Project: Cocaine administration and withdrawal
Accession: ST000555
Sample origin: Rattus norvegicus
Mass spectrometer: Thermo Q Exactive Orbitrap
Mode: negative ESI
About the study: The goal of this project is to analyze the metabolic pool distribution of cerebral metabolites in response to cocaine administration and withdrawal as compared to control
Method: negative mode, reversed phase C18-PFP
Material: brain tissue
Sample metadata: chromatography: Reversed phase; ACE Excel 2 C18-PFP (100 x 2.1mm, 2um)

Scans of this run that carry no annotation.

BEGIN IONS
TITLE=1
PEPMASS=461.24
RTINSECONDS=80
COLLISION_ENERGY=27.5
387.26 18
388.37 3
399.29 4
413.21 4
417.20 100
418.22 15
425.21 4
431.03 5
END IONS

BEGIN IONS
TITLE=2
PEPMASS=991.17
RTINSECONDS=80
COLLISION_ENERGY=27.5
341.06 3
485.11 10
486.25 7
502.98 19
504.03 17
545.29 7
546.18 7
574.90 4
575.88 3
587.88 4
605.22 16
606.13 14
648.16 4
665.02 54
666.07 100
707.17 3
708.27 11
749.18 15
750.06 31
767.19 8
768.14 16
827.21 36
828.10 93
870.40 9
911.61 18
912.21 40
929.95 22
972.24 8
END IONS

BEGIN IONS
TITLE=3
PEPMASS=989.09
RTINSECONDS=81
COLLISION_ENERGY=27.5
341.04 5
383.18 2
485.21 8
503.06 28
545.26 14
574.86 5
586.93 4
604.91 27
647.14 7
665.00 100
707.18 12
749.02 38
766.49 3
767.13 12
827.07 87
869.23 6
911.21 38
929.03 12
953.17 2
971.12 11
END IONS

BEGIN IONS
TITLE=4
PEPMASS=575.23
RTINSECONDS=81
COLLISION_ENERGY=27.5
220.95 4
265.14 3
383.03 17
402.39 2
428.54 2
458.29 3
463.96 4
470.22 8
494.10 24
496.03 4
510.20 3
511.28 8
515.22 42
520.87 5
531.25 13
536.13 68
536.87 5
537.90 2
545.20 100
545.85 4
546.51 3
557.22 7
557.84 10
565.15 4
565.99 18
END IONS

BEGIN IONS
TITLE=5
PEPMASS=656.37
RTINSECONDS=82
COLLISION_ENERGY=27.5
490.13 2
493.95 7
494.76 4
515.12 4
536.21 5
545.22 18
573.96 3
575.02 73
575.90 5
585.08 2
596.19 51
609.92 3
617.14 100
626.17 77
638.82 7
END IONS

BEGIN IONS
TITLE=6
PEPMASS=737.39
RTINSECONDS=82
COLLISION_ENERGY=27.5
485.02 3
575.08 16
596.32 19
617.22 10
626.07 21
656.17 79
657.94 5
677.30 63
698.22 100
698.88 4
707.06 58
707.78 12
713.33 3
END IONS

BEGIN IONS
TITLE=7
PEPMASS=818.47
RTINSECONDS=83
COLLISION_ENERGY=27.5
485.06 3
566.62 4
617.19 3
626.26 2
647.15 2
656.14 21
656.83 2
677.27 26
698.17 16
707.12 16
737.15 100
738.02 8
758.30 52
758.95 5
779.15 77
779.84 5
787.69 3
788.29 35
END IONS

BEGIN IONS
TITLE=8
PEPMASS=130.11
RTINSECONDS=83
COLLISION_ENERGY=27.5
130.01 100
END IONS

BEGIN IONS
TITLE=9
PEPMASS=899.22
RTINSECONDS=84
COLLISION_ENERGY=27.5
485.26 4
647.30 8
698.35 9
707.22 5
737.15 54
738.09 3
758.25 31
779.14 18
788.14 19
818.19 100
827.05 8
839.40 78
860.26 88
869.09 34
END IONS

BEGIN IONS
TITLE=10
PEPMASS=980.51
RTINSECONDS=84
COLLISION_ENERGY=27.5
485.22 4
647.26 5
665.15 3
728.40 4
779.31 14
788.08 5
809.31 5
818.31 62
827.12 4
839.23 25
839.90 7
860.28 31
869.12 15
869.78 2
899.30 100
900.72 4
920.37 55
941.25 61
941.93 8
950.17 21
950.98 3
END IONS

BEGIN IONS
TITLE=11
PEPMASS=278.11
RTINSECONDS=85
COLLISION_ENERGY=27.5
100.93 6
116.09 13
158.13 6
160.93 11
188.03 100
200.05 2
218.07 13
230.05 49
260.01 14
END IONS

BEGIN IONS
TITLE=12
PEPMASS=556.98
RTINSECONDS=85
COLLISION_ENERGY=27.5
188.02 11
230.06 5
278.05 100
END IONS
